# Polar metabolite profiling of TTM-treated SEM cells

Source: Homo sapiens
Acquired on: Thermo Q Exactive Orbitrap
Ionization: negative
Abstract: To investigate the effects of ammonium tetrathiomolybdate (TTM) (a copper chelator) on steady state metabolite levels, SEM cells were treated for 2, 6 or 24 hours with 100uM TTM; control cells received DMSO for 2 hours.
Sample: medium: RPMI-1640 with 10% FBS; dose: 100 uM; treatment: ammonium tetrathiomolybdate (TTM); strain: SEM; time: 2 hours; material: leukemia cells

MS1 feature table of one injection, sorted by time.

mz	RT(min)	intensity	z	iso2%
389.876	18.49	2.5e5	-	-
222.926	18.49	2.3e5	-	-
219.968	18.49	2.0e5	-	-
402.871	18.51	1.5e6	-	-
368.884	18.51	1.1e6	-	-
507.834	18.51	1.1e6	1	-
232.924	18.51	7.9e5	-	-
101.989	18.51	5.7e5	-	-
123.971	18.51	5.4e5	-	-
666.280	18.51	4.3e5	2	-
416.946	18.51	3.0e5	-	-
686.779	18.51	2.6e5	-	-
180.926	18.51	2.3e5	-	-
739.759	18.51	2.2e5	-	-
172.963	18.51	1.9e5	-	-
124.001	18.53	1.9e6	-	-
359.891	18.53	1.4e6	-	-
468.855	18.53	1.4e6	-	-
163.994	18.53	7.6e5	-	-
134.973	18.53	7.1e5	-	-
408.883	18.53	4.6e5	-	-
555.825	18.53	4.5e5	-	-
162.950	18.53	4.3e5	-	-
168.961	18.53	3.6e5	-	-
122.962	18.53	3.4e5	-	-
932.695	18.53	3.4e5	-	-
720.768	18.53	3.0e5	-	-
186.972	18.53	2.7e5	-	-
131.968	18.53	2.3e5	-	-
743.258	18.53	2.0e5	-	-
559.814	18.54	3.0e6	1	-
401.369	18.54	1.6e6	-	-
227.947	18.54	1.1e6	-	-
877.710	18.54	9.2e5	1	-
802.741	18.54	8.6e5	-	-
719.264	18.54	5.6e5	-	-
168.973	18.54	5.3e5	-	-
950.688	18.54	4.5e5	-	-
772.749	18.54	3.4e5	-	-
653.794	18.54	3.3e5	-	-
124.983	18.54	3.3e5	-	-
100.001	18.54	3.2e5	-	-
983.672	18.54	3.1e5	-	-
145.979	18.54	2.6e5	-	-
146.987	18.54	2.1e5	-	-
334.869	18.54	2.1e5	-	-
579.810	18.56	1.8e6	-	-
908.709	18.56	1.4e6	1	-
164.978	18.56	1.1e6	-	-
228.943	18.56	8.8e5	-	-
295.405	18.56	6.7e5	-	-
230.947	18.56	6.7e5	-	-
199.955	18.56	6.5e5	-	-
378.886	18.56	5.5e5	-	-
334.917	18.56	5.2e5	-	-
970.684	18.56	4.6e5	-	-
400.895	18.56	4.4e5	-	-
225.968	18.56	3.8e5	-	-
548.827	18.56	3.7e5	-	-
683.441	18.56	2.8e5	-	-
165.973	18.56	2.7e5	-	-
314.918	18.56	2.5e5	-	-
266.928	18.56	2.0e5	-	-
91.637	18.56	2.0e5	-	-
348.387	18.58	1.8e6	-	-
402.883	18.58	1.8e6	-	-
484.849	18.58	1.8e6	-	-
368.383	18.58	1.7e6	-	-
758.756	18.58	1.5e6	1	24
526.827	18.58	7.0e5	-	-
522.862	18.58	5.9e5	-	-
613.299	18.58	5.2e5	-	-
156.955	18.58	4.7e5	-	-
508.848	18.58	4.2e5	-	-
692.783	18.58	3.3e5	-	-
91.639	18.58	2.8e5	-	-
481.886	18.58	2.8e5	-	-
81.991	18.58	2.5e5	-	-
138.015	18.58	2.4e5	-	-
318.951	18.58	2.3e5	-	-
315.401	18.58	2.0e5	-	-
239.947	18.58	1.9e5	-	-
296.919	18.60	2.9e6	-	-
203.986	18.60	2.8e6	-	-
665.779	18.60	2.6e6	-	-
632.793	18.60	2.5e6	1	-
309.950	18.60	2.4e6	-	-
685.777	18.60	2.1e6	-	-
376.906	18.60	2.0e6	-	-
453.849	18.60	1.4e6	-	-
296.907	18.60	1.3e6	1	-
791.741	18.60	1.2e6	1	-
399.883	18.60	1.1e6	-	-
442.864	18.60	9.4e5	-	-
162.968	18.60	7.6e5	-	-
654.789	18.60	7.5e5	-	-
244.962	18.60	6.0e5	-	-
375.922	18.60	5.8e5	-	-
243.978	18.60	5.8e5	-	-
147.963	18.60	5.7e5	-	-
772.246	18.60	5.2e5	-	-
873.381	18.60	5.1e5	-	-
82.975	18.60	4.6e5	-	-
860.049	18.60	4.3e5	-	-
102.990	18.60	4.2e5	-	-
686.278	18.60	3.9e5	-	-
878.210	18.60	3.6e5	-	-
792.243	18.60	3.1e5	2	-
898.206	18.60	2.7e5	-	-
966.012	18.60	2.0e5	-	-
270.942	18.62	3.2e6	-	-
362.890	18.62	2.5e6	-	-
237.932	18.62	2.3e6	-	-
230.935	18.62	2.0e6	-	-
416.899	18.62	1.7e6	-	-
293.919	18.62	1.7e6	-	-
336.900	18.62	1.6e6	-	-
246.942	18.62	9.1e5	-	-
383.888	18.62	9.0e5	-	-
162.965	18.62	7.0e5	-	-
754.085	18.62	6.9e5	-	-
182.988	18.62	6.3e5	-	-
789.405	18.62	6.0e5	-	-
185.976	18.62	4.1e5	-	-
767.415	18.62	4.1e5	-	-
356.904	18.62	3.7e5	-	-
588.834	18.62	3.5e5	-	-
286.925	18.62	3.4e5	-	-
180.960	18.62	3.4e5	-	-
580.312	18.62	2.5e5	-	-
306.921	18.62	2.4e5	-	-
646.788	18.62	2.1e5	-	-
699.774	18.62	2.0e5	-	-
335.397	18.62	2.0e5	-	-
310.934	18.64	2.4e6	-	-
150.962	18.64	1.6e6	-	-
187.955	18.64	1.6e6	1	-
253.926	18.64	1.4e6	-	-
348.887	18.64	1.1e6	-	-
162.952	18.64	1.1e6	-	-
482.870	18.64	1.1e6	-	-
84.990	18.64	9.2e5	-	-
228.941	18.64	4.9e5	-	-
99.006	18.64	4.4e5	-	-
228.946	18.64	3.2e5	-	-
590.814	18.64	3.0e5	-	-
319.935	18.64	2.5e5	-	-
138.999	18.64	2.4e5	-	-
98.022	18.64	2.3e5	-	-
505.847	18.64	2.1e5	-	-
363.885	18.64	2.0e5	-	-
229.935	18.66	3.3e6	-	-
335.899	18.66	2.9e6	-	-
652.789	18.66	2.9e6	-	-
295.906	18.66	2.1e6	-	-
314.899	18.66	1.9e6	-	-
738.758	18.66	1.6e6	-	-
164.964	18.66	1.6e6	-	-
771.745	18.66	1.5e6	-	-
211.952	18.66	1.5e6	-	-
228.922	18.66	1.1e6	-	-
489.852	18.66	1.0e6	-	-
269.927	18.66	1.0e6	-	-
844.725	18.66	1.0e6	-	-
162.967	18.66	9.9e5	-	-
480.852	18.66	9.2e5	-	-
897.706	18.66	7.0e5	-	-
864.720	18.66	6.9e5	-	-
270.928	18.66	6.8e5	-	-
106.996	18.66	5.3e5	-	-
400.846	18.66	4.8e5	-	-
124.971	18.66	4.7e5	-	-
560.316	18.66	4.4e5	-	-
826.732	18.66	4.2e5	-	-
465.855	18.66	4.1e5	-	-
305.919	18.66	4.0e5	-	-
100.989	18.66	3.8e5	-	-
122.972	18.66	3.5e5	-	-
313.917	18.66	3.4e5	-	-
191.950	18.66	2.8e5	-	-
595.817	18.66	2.7e5	-	-
286.890	18.66	2.1e5	-	-
163.015	18.66	2.0e5	-	-
449.860	18.68	1.3e6	-	-
547.826	18.68	7.5e5	-	-
931.694	18.68	6.2e5	-	-
182.004	18.68	6.1e5	-	-
82.975	18.68	4.8e5	-	-
213.971	18.68	2.8e5	-	-
372.893	18.68	2.1e5	-	-
574.819	18.70	4.8e5	-	-
185.971	18.70	3.4e5	-	-
257.921	18.70	2.1e5	-	-
199.982	18.70	1.9e5	-	-
310.953	18.72	1.9e5	-	-
216.934	18.72	1.9e5	-	-
580.812	18.74	2.5e5	-	-
286.918	18.76	5.0e5	-	-
739.260	18.76	3.6e5	-	-
162.971	18.76	2.1e5	-	-
106.041	18.79	6.5e5	-	-
83.025	18.79	5.5e5	-	-
109.040	18.79	5.2e5	-	-
91.030	18.79	2.8e5	-	-
226.017	18.79	2.7e5	-	-
82.975	18.81	2.6e5	-	-
122.963	18.85	2.2e5	-	-
746.745	18.87	3.2e5	-	-
799.729	18.87	2.1e5	-	-
726.749	18.89	3.5e5	-	-
640.780	18.89	3.3e5	-	-
620.785	18.89	2.9e5	-	-
567.801	18.89	2.4e5	-	-
355.872	18.91	7.9e5	-	-
673.768	18.91	4.6e5	-	-
693.764	18.91	3.2e5	-	-
946.667	18.91	3.2e5	-	-
779.732	18.91	2.4e5	-	-
787.719	18.91	1.9e5	-	-
456.834	18.93	1.5e6	1	10
562.799	18.93	5.8e5	-	-
840.703	18.93	4.4e5	1	-
522.805	18.95	9.0e5	-	-
408.854	18.95	8.4e5	-	-
628.771	18.95	7.1e5	1	-
375.868	18.95	6.0e5	-	-
734.736	18.95	4.5e5	-	-
352.867	18.95	2.6e5	-	-
648.767	18.95	2.2e5	-	-
681.754	18.95	2.1e5	-	-
701.750	18.95	1.9e5	-	-
416.841	18.97	3.5e6	1	5
856.676	18.97	3.5e5	-	-
359.870	18.97	2.9e5	-	-
962.640	18.97	2.2e5	-	-
575.788	18.97	2.0e5	-	-
363.859	18.99	3.0e5	-	-
383.856	18.99	2.6e5	-	-
644.745	19.01	3.9e5	-	-
578.772	19.01	3.0e5	-	-
750.712	19.01	2.5e5	-	-
312.892	19.01	2.0e5	-	-
284.898	19.03	6.1e5	-	-
538.779	19.03	6.1e5	-	-
288.895	19.03	4.7e5	-	-
293.898	19.03	4.1e5	-	-
285.932	19.03	2.7e5	-	-
766.685	19.03	2.3e5	-	-
872.650	19.03	2.1e5	-	-
187.934	19.05	3.7e5	-	-
286.917	19.05	3.5e5	-	-
272.900	19.05	3.5e5	-	-
220.944	19.05	3.3e5	-	-
253.906	19.05	3.1e5	-	-
106.041	19.06	8.0e5	-	-
109.040	19.06	6.3e5	-	-
83.025	19.06	4.9e5	-	-
660.719	19.06	3.4e5	-	-
424.828	19.06	3.3e5	1	-
98.024	19.06	2.5e5	-	-
309.872	19.06	2.4e5	-	-
136.051	19.06	2.4e5	-	-
375.844	19.06	2.3e5	-	-
594.746	19.06	2.3e5	-	-
148.051	19.06	2.2e5	-	-
180.952	19.06	2.0e5	-	-
122.036	19.06	2.0e5	-	-
366.844	19.08	2.9e6	1	13
432.815	19.08	2.1e6	1	14
472.808	19.08	9.7e5	-	-
246.903	19.08	7.9e5	-	-
488.782	19.08	6.7e5	-	-
206.928	19.08	4.3e5	-	-
245.909	19.08	2.9e5	-	-
288.874	19.08	2.4e5	-	-
371.846	19.08	2.0e5	-	-
269.879	19.08	2.0e5	-	-
382.818	19.10	1.4e6	-	-
200.941	19.10	1.1e6	-	-
554.754	19.10	4.9e5	-	-
166.936	19.10	3.0e5	-	-
95.986	19.12	3.5e6	-	-
161.957	19.12	4.9e5	-	-
119.001	19.12	3.9e5	-	-
141.973	19.12	3.8e5	-	-
335.016	19.12	2.2e5	-	-
448.789	19.14	1.2e6	1	-
398.792	19.14	5.0e5	-	-
570.728	19.14	3.4e5	-	-
782.659	19.14	2.3e5	-	-
490.779	19.14	1.9e5	-	-
464.763	19.16	5.5e5	-	-
304.869	19.16	3.6e5	-	-
676.695	19.16	2.7e5	1	-
440.802	19.16	2.0e5	-	-
342.825	19.18	2.0e6	1	19
72.970	19.18	1.8e6	-	-
276.853	19.18	1.8e6	1	21
236.861	19.18	1.8e6	-	-
198.905	19.18	1.4e6	-	-
194.908	19.18	1.0e6	-	-
262.877	19.18	8.8e5	-	-
118.957	19.18	7.7e5	-	-
154.915	19.18	6.7e5	-	-
328.849	19.18	5.9e5	-	-
140.939	19.18	4.1e5	-	-
238.859	19.18	3.7e5	-	-
504.755	19.18	3.3e5	-	-
320.843	19.18	2.9e5	-	-
156.952	19.20	6.7e5	-	-
358.799	19.20	4.5e5	-	-
384.815	19.20	3.1e5	-	-
97.984	19.20	2.9e5	-	-
450.787	19.20	2.8e5	-	-
200.903	19.20	2.2e5	-	-
292.827	19.20	1.9e5	-	-
98.024	19.22	2.1e5	-	-
